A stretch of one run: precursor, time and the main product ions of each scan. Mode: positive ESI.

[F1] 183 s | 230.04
131.84   100.00
210.86   68.07
211.85   54.05
69.73   32.18
212.82   28.93
209.81   26.95
192.77   17.61
214.78   12.37
200.89   12.05
202.92   9.33

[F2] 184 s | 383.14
323.82   100.00
364.98   96.48
325.86   64.94
365.93   64.31
363.91   32.28
265.78   27.10
324.89   24.23
321.97   11.91
341.31   10.22
345.96   9.54

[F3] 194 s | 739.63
695.31   100.00
696.33   38.38
597.40   17.57
598.41   7.65
697.32   4.56
563.42   3.67
629.52   3.27
615.48   3.24
575.48   2.39
483.26   2.35

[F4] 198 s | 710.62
667.32   100.00
668.31   26.76
569.36   18.13
691.57   8.71
570.38   6.79
692.53   5.80
672.94   5.06
673.85   5.01
592.87   4.44
650.97   4.28

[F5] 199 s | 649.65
631.30   100.00
349.20   75.29
377.24   50.44
367.21   30.88
632.28   27.12
395.27   18.75
630.16   11.47
350.23   10.91
331.20   10.59
378.24   10.21

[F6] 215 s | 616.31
557.13   100.00
558.16   41.97
598.26   16.96
597.18   8.98
543.16   6.26
599.25   6.07
556.13   4.91
498.99   4.67
501.04   4.39
544.10   3.94

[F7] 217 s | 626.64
607.27   100.00
351.21   84.08
608.29   35.91
369.25   29.71
352.22   23.24
333.20   7.50
370.21   6.96
609.40   4.25
337.32   3.95
590.81   3.47

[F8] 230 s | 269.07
252.86   100.00
254.80   50.39
253.81   33.13
251.97   18.10
255.81   17.03
251.00   10.71
250.04   7.76
256.80   3.65

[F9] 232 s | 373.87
356.92   100.00
357.95   25.46
354.95   15.78
355.99   6.56

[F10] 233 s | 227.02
208.84   100.00
210.86   46.04
209.84   21.46
212.79   17.44
211.83   17.25
208.04   2.75

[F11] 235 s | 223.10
208.88   100.00
206.90   80.57
210.84   31.54
209.87   15.93
207.90   14.93
192.83   10.68
204.94   7.81
72.77   4.31
194.97   4.10
211.91   3.78

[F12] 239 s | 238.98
220.92   100.00
219.97   56.05
221.97   27.39
212.06   22.75
210.10   22.00
211.00   21.52
222.89   21.08
224.95   20.08
223.97   16.04
112.74   13.68

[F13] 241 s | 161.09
132.84   100.00
118.81   52.29
104.87   34.45
144.89   19.98
133.96   10.46
145.90   8.73
142.97   7.62
132.00   6.76
80.93   4.33
119.92   4.07

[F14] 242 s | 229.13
210.90   100.00
209.98   28.98
212.85   18.69
102.83   17.74
88.86   16.71
212.00   14.15
154.94   13.18
150.94   11.61
158.99   11.28
173.11   11.26

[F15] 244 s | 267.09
250.88   100.00
252.81   69.53
248.97   43.38
250.02   33.76
248.04   31.54
251.86   30.59
253.86   21.75
151.82   11.35
254.81   10.61
266.94   7.07

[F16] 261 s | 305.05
286.88   100.00
285.98   59.57
288.00   34.55
250.89   34.35
174.79   32.50
236.86   31.35
247.91   18.51
245.90   16.19
176.00   13.49
232.93   11.95

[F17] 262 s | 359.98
340.97   100.00
288.85   80.86
341.98   68.75
342.95   67.29
286.83   38.18
270.85   29.57
287.83   28.59
291.87   19.56
290.90   19.10
344.02   16.67

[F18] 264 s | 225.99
208.89   100.00
210.86   96.00
209.91   28.71
211.86   22.95
158.78   9.20
212.83   8.69
207.00   7.90
207.94   6.18
196.91   4.39
192.86   3.46

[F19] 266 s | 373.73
356.93   100.00
355.04   28.52
356.06   17.05
357.98   16.67
304.90   6.45
305.94   4.34
316.00   3.41
314.97   3.37
326.85   3.36
259.97   3.22

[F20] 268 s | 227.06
208.83   100.00
210.86   42.31
158.75   24.43
209.91   21.78
211.87   15.01
212.83   14.23
207.95   4.37
180.88   2.94
226.79   2.93

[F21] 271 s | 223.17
208.87   100.00
206.89   74.61
210.83   33.72
204.98   19.70
207.92   12.01
192.80   11.07
96.74   9.54
209.85   8.80
194.96   6.42
205.96   5.24

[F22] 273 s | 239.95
220.94   100.00
222.02   89.94
222.94   65.33
112.63   40.04
212.04   35.35
210.99   35.21
180.74   34.35
225.03   29.03
195.02   28.49
212.95   24.16

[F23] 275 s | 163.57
120.87   100.00
144.93   78.81
106.84   70.36
134.97   66.46
148.84   56.74
104.77   52.54
80.77   25.00
132.84   22.84
145.94   16.17
94.81   12.20

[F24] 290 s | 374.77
356.07   100.00
357.02   78.76
357.96   41.04
339.99   29.47
306.92   21.94
316.96   17.20
315.96   16.41
259.97   15.69
328.91   14.51
313.89   14.22

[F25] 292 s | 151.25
132.75   100.00
108.90   48.17
122.82   42.80
82.70   40.55
94.86   38.84
123.88   26.64
106.92   18.65
80.90   18.60
134.89   17.14
150.87   16.76

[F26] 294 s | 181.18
162.84   100.00
152.95   20.51
148.92   19.40
153.85   15.47
165.00   13.79
163.85   13.75
134.86   12.93
135.93   11.89
161.89   10.38
136.94   9.99

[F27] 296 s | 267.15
247.91   100.00
151.81   77.64
248.88   66.02
198.71   49.51
208.72   30.08
136.83   27.91
249.90   18.32
212.81   17.99
194.94   16.26
206.76   15.59

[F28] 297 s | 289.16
158.85   100.00
269.95   40.70
229.83   33.15
270.95   17.77
173.83   6.32
272.00   5.00
159.94   4.46
213.87   3.77
227.91   3.70
243.93   3.10

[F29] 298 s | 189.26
159.88   100.00
85.78   76.71
170.80   36.01
143.87   23.05
160.85   20.72
177.73   18.58
171.83   17.71
162.80   16.41
144.86   13.22
180.73   9.67

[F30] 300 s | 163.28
144.83   100.00
120.84   39.33
134.85   30.30
104.86   27.08
106.92   25.22
119.82   16.75
148.87   16.22
62.73   10.50
80.85   10.46
133.93   7.68

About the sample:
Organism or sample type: Vibrio coralliilyticus
Mass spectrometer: LTQ FT
Method: flow-probe liquid microjunction sampling, LTQ FT, MS1
Material: microbial culture
Title: 40 Microbial Strains Worldwide Real-Time Metabolomics Using Flow-Probe Raw Thermo Files
MassIVE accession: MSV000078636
